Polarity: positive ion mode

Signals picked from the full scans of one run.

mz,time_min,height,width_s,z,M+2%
218.977,1.07,4.0e3,5,-,-
257.975,1.07,5.0e3,3,-,-
272.936,1.07,4.1e3,3,-,-
325.921,1.08,2.9e3,3,-,-
241.156,1.09,4.1e3,4,-,-
182.985,1.09,3.7e3,58,-,-
189.007,1.11,5.3e3,4,-,-
185.023,1.11,5.1e3,7,-,-
241.153,1.11,3.9e3,3,-,-
139.987,1.12,4.8e3,100,-,-
130.016,1.14,3.5e3,9,-,-
266.882,1.15,3.0e3,3,-,-
311.124,1.15,3.3e3,5,-,-
230.889,1.15,2.8e3,5,-,-
279.092,1.17,6.0e3,21,-,-
175.048,1.17,3.5e3,4,-,-
216.086,1.17,2.9e3,3,-,-
220.026,1.18,5.3e3,6,-,-
216.089,1.19,3.2e3,3,-,-
279.910,1.19,3.2e3,6,-,-
130.967,1.20,1.5e4,77,-,-
272.933,1.20,4.8e3,8,-,-
307.907,1.20,3.3e3,36,-,-
255.010,1.20,3.4e3,16,-,-
220.166,1.22,3.0e3,8,-,-
216.086,1.22,2.9e3,3,-,-
112.006,1.22,4.6e3,68,-,-
162.007,1.22,4.2e3,28,-,-
239.969,1.22,3.6e3,2,-,-
220.169,1.22,2.9e3,8,-,-
159.968,1.23,1.0e4,76,-,-
241.979,1.23,3.5e3,5,-,-
218.977,1.24,4.7e3,12,-,-
137.970,1.24,3.6e3,29,-,-
272.936,1.25,4.6e3,2,-,-
290.085,1.25,5.9e3,4,1,-
153.066,1.25,3.5e3,4,-,-
289.927,1.26,3.8e3,52,-,-
130.017,1.26,3.4e3,2,-,-
136.062,1.26,1.2e4,5,-,-
231.910,1.26,5.1e3,3,-,-
145.004,1.28,3.4e3,2,-,-
348.069,1.28,1.2e4,6,1,-
277.124,1.29,3.1e3,6,-,-
101.950,1.29,3.4e3,62,-,-
277.120,1.29,3.3e3,5,-,-
126.991,1.30,4.1e3,18,-,-
129.980,1.30,3.5e3,4,-,-
239.966,1.30,3.4e3,2,-,-
230.889,1.31,2.8e3,7,-,-
231.904,1.32,5.6e3,4,-,-
216.086,1.33,3.1e3,12,-,-
279.910,1.34,3.1e3,5,-,-
185.115,1.35,6.1e3,18,-,-
241.979,1.35,3.2e3,3,-,-
146.975,1.35,2.9e3,2,-,-
203.034,1.35,7.6e3,29,-,-
130.016,1.36,3.3e3,2,-,-
220.166,1.36,3.0e3,11,-,-
126.991,1.36,4.3e3,24,-,-
357.076,1.36,3.2e3,18,-,-
272.933,1.37,5.1e3,12,-,-
218.977,1.38,4.7e3,10,-,-
220.023,1.39,6.0e3,14,-,-
111.010,1.39,4.5e3,75,-,-
239.969,1.39,3.7e3,10,-,-
257.975,1.40,6.6e3,8,-,-
145.004,1.40,3.4e3,5,-,-
269.089,1.43,4.5e3,2,-,-
255.006,1.43,3.0e3,2,-,-
229.152,1.44,7.5e3,3,-,-
322.054,1.46,6.9e3,7,-,-
241.976,1.46,3.1e3,2,-,-
306.081,1.46,2.1e4,7,-,-
370.029,1.46,5.1e3,7,-,-
284.099,1.47,1.4e4,5,-,-
193.003,1.47,5.7e3,6,-,-
482.997,1.47,4.2e3,5,1,-
130.016,1.47,3.4e3,8,-,-
220.999,1.47,2.1e4,6,-,-
574.159,1.47,9.9e3,4,1,6
269.089,1.47,6.1e3,2,-,-
257.979,1.47,6.1e3,2,-,-
412.076,1.47,5.3e3,7,-,-
154.021,1.47,4.7e3,7,2,-
135.030,1.48,5.2e3,6,-,-
368.048,1.48,3.3e3,3,-,-
559.389,1.48,3.3e3,3,-,-
274.965,1.48,2.9e3,2,-,-
371.050,1.48,1.0e4,7,1,-
429.067,1.48,5.0e3,7,-,-
388.039,1.48,3.7e3,6,-,-
205.022,1.48,3.6e3,7,-,-
159.027,1.49,1.6e4,8,-,-
119.035,1.49,8.9e3,7,-,-
309.043,1.49,7.0e3,9,-,-
237.989,1.49,4.9e3,6,-,-
337.062,1.49,3.4e3,7,-,-
241.979,1.49,3.4e3,7,-,-
236.999,1.51,4.1e3,6,-,-
77.039,1.52,1.9e4,1,-,-
198.939,1.52,1.5e4,2,-,-
88.022,1.52,1.3e4,1,-,-
299.046,1.52,1.2e4,2,-,-
318.880,1.52,1.2e4,2,-,-
100.112,1.52,1.2e4,1,-,-
350.834,1.52,9.7e3,2,-,-
188.918,1.52,9.2e3,1,-,-
151.035,1.52,8.8e3,23,-,-
280.096,1.52,7.5e3,1,-,-
368.845,1.52,6.3e3,2,-,-
317.055,1.52,3.7e3,4,-,-
428.001,1.52,3.3e3,2,-,-
149.953,1.52,3.0e3,2,-,-
185.563,1.53,3.2e3,3,-,-
266.882,1.53,3.0e3,22,-,-
255.006,1.53,3.0e3,2,-,-
257.979,1.54,6.5e3,4,-,-
261.898,1.54,3.3e3,51,-,-
325.921,1.55,3.1e3,5,-,-
146.976,1.55,3.1e3,2,-,-
357.080,1.56,3.0e3,10,-,-
176.555,1.57,4.2e3,52,-,-
325.915,1.58,3.2e3,52,-,-
307.908,1.58,3.1e3,11,-,-
257.975,1.58,6.2e3,3,-,-
185.115,1.58,5.5e3,10,-,-
129.979,1.58,3.7e3,3,-,-
274.968,1.58,3.3e3,3,-,-
241.983,1.59,3.3e3,3,-,-
255.010,1.59,3.3e3,6,-,-
216.086,1.61,3.1e3,5,-,-
218.977,1.63,4.5e3,7,-,-
195.963,1.65,5.1e3,15,-,-
137.970,1.65,3.3e3,21,-,-
158.962,1.65,7.2e3,10,-,-
218.974,1.65,4.5e3,9,-,-
146.977,1.65,3.2e3,11,-,-
215.092,1.66,7.2e3,78,-,-
274.968,1.66,3.2e3,3,-,-
357.076,1.67,3.4e3,16,-,-
274.965,1.69,3.6e3,4,-,-
279.910,1.69,3.0e3,10,-,-
290.087,1.70,3.3e3,5,-,-
187.056,1.70,5.9e3,51,-,-
272.936,1.70,5.1e3,8,-,-
130.016,1.70,3.8e3,11,-,-
220.166,1.70,3.1e3,9,-,-
128.019,1.71,2.2e4,53,-,-
257.975,1.71,6.6e3,2,-,-
185.560,1.72,3.7e3,43,-,-
290.945,1.72,9.1e3,43,-,-
220.023,1.72,7.3e3,7,-,-
257.979,1.72,6.8e3,11,-,-
162.007,1.73,4.5e3,24,-,-
273.955,1.74,1.4e4,53,-,-
118.123,1.74,1.0e4,46,1,-
79.019,1.74,7.7e3,51,-,-
160.987,1.75,1.6e4,52,-,-
203.034,1.75,9.7e3,21,-,-
112.051,1.76,4.3e3,1,-,-
236.073,1.77,2.2e4,7,-,-
293.074,1.77,1.7e4,4,1,-
291.052,1.77,1.4e4,3,-,-
334.027,1.77,3.9e3,3,-,-
239.966,1.77,3.1e3,3,-,-
275.073,1.77,1.9e4,3,1,-
159.028,1.77,9.0e3,3,-,-
274.965,1.77,3.4e3,3,-,-
275.077,1.78,2.0e4,3,1,-
134.118,1.78,1.4e4,8,1,-
236.999,1.78,3.9e3,5,-,-
112.006,1.78,3.8e3,2,-,-
279.910,1.79,2.9e3,9,-,-
239.969,1.80,4.0e3,2,-,-
272.936,1.80,4.7e3,8,-,-
202.014,1.80,4.3e3,23,-,-
241.976,1.80,3.2e3,2,-,-
307.906,1.80,3.0e3,8,-,-
630.085,1.81,4.2e3,2,-,-
126.994,1.81,4.0e3,3,-,-
290.945,1.81,8.0e3,6,-,-
185.023,1.81,6.9e3,12,-,-
126.990,1.81,4.2e3,8,-,-
129.979,1.81,3.9e3,8,-,-
297.110,1.82,5.2e3,3,-,-
218.977,1.82,4.6e3,9,-,-
218.974,1.82,4.0e3,6,-,-
294.047,1.82,3.6e3,3,-,-
277.120,1.83,5.8e3,3,-,-
150.054,1.83,3.3e3,3,-,-
136.076,1.83,1.5e4,2,-,-
262.163,1.83,1.3e4,4,-,-
118.065,1.83,1.1e4,2,1,-
94.066,1.83,7.8e3,3,-,-
120.045,1.83,4.6e3,3,-,-
246.206,1.83,4.2e3,3,-,-
293.043,1.83,3.8e3,2,-,-
150.056,1.83,3.7e3,3,-,-
163.087,1.83,2.9e3,3,-,-
